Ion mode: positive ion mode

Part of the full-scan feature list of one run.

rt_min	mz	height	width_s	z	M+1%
5.04	170.118	1.0e5	81	-	-
5.04	496.146	7.8e4	54	-	-
5.04	619.235	7.8e4	42	-	-
5.04	199.088	7.5e4	13	-	-
5.04	180.080	7.0e4	9	-	-
5.07	306.099	8.9e4	43	-	-
5.07	386.128	7.3e4	16	-	-
5.09	541.192	4.5e5	27	-	-
5.09	538.193	3.6e5	21	1	27
5.09	747.318	3.5e5	30	-	-
5.09	523.181	2.9e5	48	-	-
5.09	548.209	2.3e5	27	-	-
5.09	512.178	1.6e5	18	-	-
5.09	615.228	1.5e5	34	-	-
5.09	325.128	1.4e5	19	-	-
5.09	530.199	1.4e5	22	-	-
5.09	680.298	1.2e5	16	-	-
5.09	313.143	1.2e5	154	-	-
5.09	673.281	1.2e5	19	-	-
5.09	645.223	1.1e5	46	-	-
5.09	466.200	1.1e5	16	-	-
5.09	381.186	1.1e5	19	-	-
5.09	421.335	1.1e5	106	-	-
5.09	561.205	9.6e4	19	-	-
5.09	633.251	9.1e4	36	-	-
5.09	202.180	8.3e4	114	-	-
5.09	553.176	6.5e4	36	-	-
5.09	192.066	5.4e4	9	-	-
5.12	583.202	3.7e5	45	-	-
5.12	638.206	2.2e5	43	-	-
5.12	554.188	1.9e5	21	-	-
5.12	545.211	1.5e5	18	-	-
5.12	622.244	1.1e5	31	-	-
5.12	274.103	9.7e4	28	-	-
5.12	138.091	9.1e4	52	-	-
5.12	556.168	8.2e4	34	-	-
5.12	440.193	6.2e4	7	-	-
5.12	310.113	6.1e4	45	-	-
5.12	719.287	5.9e4	16	-	-
5.12	93.021	5.8e4	13	-	-
